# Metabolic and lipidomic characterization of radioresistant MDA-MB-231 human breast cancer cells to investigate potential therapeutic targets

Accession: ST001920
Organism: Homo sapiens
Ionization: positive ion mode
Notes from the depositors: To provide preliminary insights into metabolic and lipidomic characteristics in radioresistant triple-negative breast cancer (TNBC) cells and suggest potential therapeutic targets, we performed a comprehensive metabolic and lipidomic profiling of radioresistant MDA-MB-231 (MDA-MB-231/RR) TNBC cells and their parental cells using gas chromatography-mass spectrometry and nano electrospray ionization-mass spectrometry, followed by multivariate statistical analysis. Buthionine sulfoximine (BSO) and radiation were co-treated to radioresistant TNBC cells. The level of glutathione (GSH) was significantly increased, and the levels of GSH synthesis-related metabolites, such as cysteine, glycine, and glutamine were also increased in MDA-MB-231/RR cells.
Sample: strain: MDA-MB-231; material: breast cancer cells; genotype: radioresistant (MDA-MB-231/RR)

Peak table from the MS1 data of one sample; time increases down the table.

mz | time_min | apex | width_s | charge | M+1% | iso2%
1015.2 | 0.68 | 2.1e4 | 4 | - | - | -
894.1 | 0.68 | 2.1e4 | 1 | - | - | -
532.2 | 0.68 | 3.4e4 | 3 | - | - | -
1036.5 | 0.68 | 3.0e4 | 14 | - | - | -
485.3 | 0.68 | 2.2e4 | 1 | - | - | -
758.3 | 0.68 | 3.6e4 | 9 | - | - | -
763.5 | 0.68 | 2.1e4 | 4 | - | - | -
734.6 | 0.68 | 3.0e4 | 5 | 1 | 51 | -
685.0 | 0.68 | 2.6e4 | 8 | - | - | -
822.3 | 0.68 | 2.6e4 | 3 | - | - | -
622.9 | 0.68 | 2.5e4 | 8 | - | - | -
590.5 | 0.68 | 2.2e4 | 8 | - | - | -
768.3 | 0.68 | 2.2e4 | 2 | 1 | 79 | -
642.0 | 0.68 | 2.1e4 | 4 | - | - | -
1169.5 | 0.68 | 2.1e4 | 2 | - | - | -
827.3 | 0.68 | 2.0e4 | 1 | - | - | -
817.0 | 0.69 | 3.7e4 | 14 | - | - | -
595.8 | 0.69 | 3.4e4 | 6 | - | - | -
626.5 | 0.69 | 3.4e4 | 4 | - | - | -
797.5 | 0.69 | 2.6e4 | 4 | - | - | -
840.7 | 0.69 | 2.2e4 | 3 | - | - | -
597.9 | 0.69 | 2.0e4 | 6 | - | - | -
815.3 | 0.69 | 3.4e4 | 12 | - | - | -
627.1 | 0.69 | 3.3e4 | 10 | - | - | -
791.2 | 0.69 | 2.7e4 | 2 | - | - | -
623.1 | 0.69 | 2.3e4 | 2 | - | - | -
1037.5 | 0.69 | 2.0e4 | 8 | - | - | -
630.8 | 0.69 | 2.0e4 | 9 | - | - | -
704.3 | 0.69 | 2.9e4 | 5 | - | - | -
684.9 | 0.69 | 2.8e4 | 7 | - | - | -
796.8 | 0.69 | 2.8e4 | 7 | - | - | -
837.0 | 0.69 | 2.8e4 | 1 | - | - | -
746.3 | 0.69 | 2.6e4 | 3 | - | - | -
775.7 | 0.69 | 2.5e4 | 5 | - | - | -
808.5 | 0.69 | 2.4e4 | 11 | - | - | -
522.4 | 0.69 | 2.4e4 | 11 | - | - | -
671.1 | 0.69 | 2.3e4 | 6 | - | - | -
1032.9 | 0.69 | 2.0e4 | 2 | - | - | -
747.6 | 0.69 | 2.4e4 | 6 | - | - | -
537.1 | 0.69 | 2.3e4 | 5 | - | - | -
747.7 | 0.69 | 2.3e4 | 2 | - | - | -
896.7 | 0.69 | 2.7e4 | 9 | - | - | -
841.2 | 0.69 | 2.3e4 | 1 | - | - | -
835.3 | 0.69 | 2.1e4 | 1 | - | - | -
805.2 | 0.70 | 3.8e4 | 8 | - | - | -
778.3 | 0.70 | 2.1e4 | 3 | - | - | -
762.0 | 0.70 | 4.1e4 | 3 | - | - | -
1014.2 | 0.70 | 3.2e4 | 10 | - | - | -
832.9 | 0.70 | 2.7e4 | 7 | - | - | -
704.9 | 0.70 | 2.1e4 | 4 | - | - | -
825.7 | 0.70 | 2.4e4 | 13 | - | - | -
834.5 | 0.70 | 2.4e4 | 10 | - | - | -
834.0 | 0.70 | 2.4e4 | 6 | - | - | -
594.5 | 0.70 | 4.1e4 | 3 | - | - | -
627.3 | 0.70 | 3.5e4 | 6 | - | - | -
576.2 | 0.70 | 3.2e4 | 7 | - | - | -
703.7 | 0.70 | 2.8e4 | 5 | - | - | -
531.9 | 0.70 | 2.6e4 | 1 | - | - | -
639.4 | 0.70 | 2.3e4 | 1 | - | - | -
591.7 | 0.70 | 2.3e4 | 6 | - | - | -
851.0 | 0.70 | 2.0e4 | 1 | - | - | -
609.9 | 0.70 | 3.2e4 | 1 | - | - | -
776.6 | 0.70 | 2.8e4 | 1 | - | - | -
718.3 | 0.70 | 2.4e4 | 7 | - | - | -
613.1 | 0.71 | 3.3e4 | 6 | - | - | -
816.5 | 0.71 | 3.2e4 | 3 | - | - | -
612.0 | 0.71 | 2.9e4 | 8 | - | - | -
614.9 | 0.71 | 2.9e4 | 7 | - | - | -
684.1 | 0.71 | 2.8e4 | 10 | - | - | -
986.3 | 0.71 | 2.6e4 | 5 | - | - | -
806.0 | 0.71 | 2.4e4 | 12 | - | - | -
806.1 | 0.71 | 2.3e4 | 9 | - | - | -
638.6 | 0.71 | 2.2e4 | 5 | - | - | -
894.6 | 0.71 | 2.1e4 | 2 | - | - | -
827.9 | 0.71 | 2.0e4 | 3 | - | - | -
798.8 | 0.71 | 3.0e4 | 14 | - | - | -
504.6 | 0.71 | 2.4e4 | 11 | - | - | -
777.2 | 0.71 | 2.2e4 | 10 | - | - | -
640.6 | 0.71 | 2.2e4 | 4 | - | - | -
583.0 | 0.71 | 2.1e4 | 7 | - | - | -
1034.1 | 0.71 | 2.5e4 | 2 | - | - | -
795.7 | 0.71 | 2.4e4 | 4 | - | - | -
822.8 | 0.71 | 2.2e4 | 2 | - | - | -
685.6 | 0.71 | 2.0e4 | 4 | - | - | -
593.9 | 0.71 | 4.2e4 | 8 | - | - | -
577.5 | 0.71 | 3.0e4 | 9 | - | - | -
586.5 | 0.71 | 2.4e4 | 2 | - | - | -
624.1 | 0.71 | 2.4e4 | 1 | - | - | -
810.2 | 0.71 | 2.7e4 | 2 | 1 | 54 | -
626.7 | 0.71 | 2.6e4 | 1 | - | - | -
703.4 | 0.71 | 2.6e4 | 10 | - | - | -
1168.4 | 0.71 | 2.4e4 | 8 | - | - | -
584.5 | 0.71 | 2.4e4 | 3 | - | - | -
775.9 | 0.71 | 2.1e4 | 4 | - | - | -
986.7 | 0.71 | 2.1e4 | 3 | - | - | -
687.7 | 0.71 | 2.1e4 | 4 | - | - | -
632.9 | 0.71 | 2.0e4 | 8 | - | - | -
762.3 | 0.72 | 3.4e4 | 12 | - | - | -
825.9 | 0.72 | 2.6e4 | 5 | - | - | -
508.7 | 0.72 | 2.5e4 | 5 | - | - | -
